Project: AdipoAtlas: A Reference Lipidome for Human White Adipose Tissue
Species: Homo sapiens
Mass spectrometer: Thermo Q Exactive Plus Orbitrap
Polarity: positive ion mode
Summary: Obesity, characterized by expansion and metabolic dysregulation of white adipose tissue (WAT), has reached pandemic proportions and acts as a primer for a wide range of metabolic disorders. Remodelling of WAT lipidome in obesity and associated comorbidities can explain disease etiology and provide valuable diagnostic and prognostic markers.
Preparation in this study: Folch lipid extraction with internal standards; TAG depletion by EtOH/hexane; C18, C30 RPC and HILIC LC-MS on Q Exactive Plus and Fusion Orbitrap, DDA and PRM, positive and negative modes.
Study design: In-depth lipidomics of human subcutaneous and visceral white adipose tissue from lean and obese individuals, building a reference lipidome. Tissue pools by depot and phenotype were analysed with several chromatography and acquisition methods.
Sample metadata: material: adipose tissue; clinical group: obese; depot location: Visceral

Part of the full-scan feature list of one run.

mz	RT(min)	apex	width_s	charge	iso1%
214.095	19.62	1.7e6	9	-	-
552.571	19.63	1.1e6	9	1	45
141.000	19.64	5.2e6	7	-	-
595.548	19.64	1.9e6	9	1	25
569.514	19.64	1.4e6	9	1	42
214.084	19.64	1.4e6	8	-	-
341.296	19.64	1.1e6	8	-	-
620.521	19.64	8.6e5	13	1	24
1186.018	19.65	1.1e6	12	-	-
215.096	19.65	8.2e5	4	-	-
214.095	19.68	1.5e6	7	-	-
214.085	19.69	1.4e6	6	-	-
102.092	19.70	2.6e6	5	-	-
761.653	19.70	1.5e6	13	1	47
630.618	19.70	8.7e5	11	1	39
599.501	19.70	8.4e5	12	-	-
149.023	19.72	2.3e6	5	-	-
832.240	19.72	8.2e5	8	-	-
664.587	19.74	2.9e6	10	1	48
600.569	19.74	2.1e6	8	1	44
226.951	19.74	1.1e6	20	-	-
833.240	19.74	6.7e5	7	-	-
145.017	19.75	6.5e5	78	-	-
774.656	19.78	4.6e6	16	-	-
669.543	19.78	2.2e6	9	1	49
141.000	19.79	5.5e6	23	-	-
114.092	19.79	1.7e6	33	-	-
214.084	19.79	1.5e6	8	-	-
601.517	19.79	6.8e5	9	1	42
177.055	19.79	2.8e6	32	-	-
795.634	19.79	2.1e6	14	-	-
214.084	19.81	1.6e6	15	-	-
149.023	19.83	2.7e6	12	-	-
775.659	19.84	1.3e6	16	1	19
796.638	19.84	1.1e6	12	-	-
602.587	19.84	6.6e5	11	-	-
730.574	19.87	5.7e6	10	1	49
994.716	19.87	2.7e6	9	1	53
972.734	19.87	2.0e6	8	1	53
620.598	19.87	2.0e6	10	1	43
822.653	19.87	1.5e6	14	-	-
794.603	19.87	1.3e6	15	-	-
752.556	19.87	1.2e6	10	-	-
802.631	19.87	1.2e6	15	1	56
850.668	19.87	1.1e6	17	-	-
121.123	19.87	1.1e6	88	-	-
774.627	19.87	8.7e5	10	1	19
780.590	19.87	7.2e5	9	1	52
164.013	19.88	1.1e6	101	-	-
1289.134	19.88	7.6e5	7	1	89
146.980	19.89	3.4e6	60	-	-
631.527	19.90	1.1e6	9	-	-
628.602	19.91	5.0e6	8	1	44
821.650	19.91	3.4e6	15	-	-
801.675	19.91	1.8e6	16	-	-
626.572	19.91	1.4e6	8	1	43
605.511	19.91	7.6e5	12	1	45
600.556	19.91	7.5e5	11	1	45
851.671	19.91	6.5e5	15	1	32
159.011	19.92	2.5e6	7	-	-
684.569	19.92	1.9e6	7	1	46
746.605	19.92	1.2e6	16	1	52
228.069	19.92	1.1e6	372	-	-
125.986	19.92	1.1e6	105	-	-
1314.202	19.92	1.8e6	5	1	95
795.607	19.92	6.6e5	13	-	-
102.092	19.93	2.8e6	12	-	-
118.065	19.96	2.2e6	10	-	-
149.023	19.98	2.4e6	6	-	-
214.084	19.98	1.6e6	9	-	-
184.073	20.00	1.9e6	7	-	-
824.652	20.01	9.4e5	19	-	-
171.149	20.01	9.3e5	48	-	-
616.564	20.01	8.2e5	12	1	46
903.653	20.02	2.7e6	21	-	-
800.652	20.02	8.8e5	31	-	-
774.637	20.05	6.1e6	15	1	52
748.621	20.05	4.1e6	19	1	51
184.073	20.05	3.7e6	4	-	-
594.582	20.05	2.6e6	9	1	42
851.640	20.05	1.7e6	17	1	48
576.571	20.05	9.0e5	9	1	34
826.669	20.05	8.0e5	20	1	50
118.065	20.07	2.1e6	7	-	-
946.719	20.07	6.5e5	9	1	68
836.167	20.08	1.7e6	13	1	22
813.724	20.08	6.8e5	6	-	-
184.073	20.10	2.6e6	6	-	-
102.092	20.11	2.8e6	4	-	-
149.023	20.11	2.3e6	4	-	-
144.982	20.11	6.1e6	6	-	-
426.319	20.11	8.3e5	16	-	-
114.092	20.13	1.5e6	3	-	-
159.030	20.13	1.1e6	3	-	-
920.710	20.13	7.3e5	8	1	61
214.095	20.14	1.5e6	19	-	-
602.587	20.15	1.6e6	9	1	51
620.597	20.16	5.0e6	10	1	40
102.092	20.16	2.0e6	3	-	-
642.579	20.17	2.2e6	8	1	47
